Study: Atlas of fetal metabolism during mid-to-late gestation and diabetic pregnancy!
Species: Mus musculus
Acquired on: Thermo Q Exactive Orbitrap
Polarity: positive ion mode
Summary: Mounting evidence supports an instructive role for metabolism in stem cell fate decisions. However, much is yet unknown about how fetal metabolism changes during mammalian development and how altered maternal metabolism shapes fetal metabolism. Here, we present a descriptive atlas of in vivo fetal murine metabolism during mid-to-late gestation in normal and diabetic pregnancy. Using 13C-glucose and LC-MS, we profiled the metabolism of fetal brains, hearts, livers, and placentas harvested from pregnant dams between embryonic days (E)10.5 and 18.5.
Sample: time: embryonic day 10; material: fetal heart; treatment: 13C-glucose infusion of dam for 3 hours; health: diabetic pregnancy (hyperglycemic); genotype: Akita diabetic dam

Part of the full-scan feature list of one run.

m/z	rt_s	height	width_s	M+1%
182.009	1547	3.9e3	50	-
280.121	1547	3.8e3	21	-
371.315	1547	3.7e3	90	-
240.123	1547	3.7e3	25	-
229.127	1550	4.4e3	158	-
171.106	1554	6.1e3	61	-
190.144	1558	4.5e3	53	-
212.117	1558	4.4e3	25	-
382.040	1561	4.2e3	64	-
215.102	1561	4.1e3	28	-
214.217	1565	1.2e4	46	-
200.237	1565	8.5e3	79	-
171.090	1565	7.4e3	39	-
194.154	1565	7.2e3	50	-
213.196	1565	6.6e3	107	-
135.117	1565	5.2e3	64	-
331.173	1565	4.8e3	50	-
113.060	1565	4.3e3	219	-
230.211	1565	3.9e3	25	-
462.146	1565	3.7e3	88	-
212.130	1568	3.4e4	46	-
212.052	1568	1.1e4	32	-
127.087	1568	4.9e3	186	-
212.013	1572	2.7e4	92	-
158.190	1575	3.1e4	64	-
213.094	1575	1.7e4	28	-
171.174	1575	7.9e3	29	-
174.185	1575	6.5e3	50	-
269.211	1575	4.1e3	60	-
89.072	1575	3.7e3	121	-
186.222	1579	4.3e4	118	14
331.186	1579	5.0e3	131	-
170.081	1579	4.5e3	82	-
570.457	1579	4.0e3	25	-
154.123	1579	4.0e3	32	-
201.148	1579	4.0e3	53	-
196.133	1579	3.7e3	57	-
155.081	1579	3.5e3	29	-
268.154	1583	4.8e3	215	-
191.128	1583	3.5e3	32	-
452.394	1586	4.1e3	85	-
149.060	1593	4.3e3	39	-
219.195	1597	4.1e3	78	-
260.149	1597	3.8e3	89	-
212.063	1600	3.1e4	68	-
211.144	1600	5.2e3	233	-
232.191	1600	3.6e3	35	-
204.087	1600	3.6e3	18	-
153.051	1600	3.5e3	25	-
212.179	1604	2.5e4	61	-
280.154	1604	4.4e3	85	-
192.138	1604	4.3e3	75	-
139.075	1604	4.1e3	39	-
161.117	1604	3.2e3	25	-
212.128	1608	3.4e4	50	-
251.127	1608	4.4e3	74	-
361.175	1608	4.1e3	96	-
230.211	1608	3.6e3	21	-
212.069	1611	5.6e3	24	-
223.169	1615	4.0e3	46	-
212.118	1618	6.8e3	24	-
319.166	1618	4.1e3	25	-
315.149	1618	3.8e3	32	-
104.060	1618	3.6e3	49	-
380.337	1618	3.4e3	35	-
141.066	1621	4.9e3	96	-
212.106	1625	2.5e4	175	-
171.120	1628	6.7e3	32	-
155.081	1628	3.5e3	39	-
216.232	1632	9.4e3	56	-
149.060	1632	4.1e3	39	-
91.055	1632	4.1e3	35	-
118.073	1632	3.3e3	25	-
236.081	1636	4.0e3	25	-
212.176	1639	3.3e4	60	-
268.190	1639	4.0e3	32	-
321.913	1643	4.2e3	39	-
118.121	1643	4.1e3	18	-
104.099	1643	4.1e3	32	-
229.199	1646	4.3e3	32	-
230.211	1653	3.7e3	28	-
135.117	1660	4.5e3	49	-
212.129	1664	3.8e4	38	-
118.101	1664	4.5e3	24	-
234.116	1664	3.3e3	21	-
154.990	1667	3.4e4	17	-
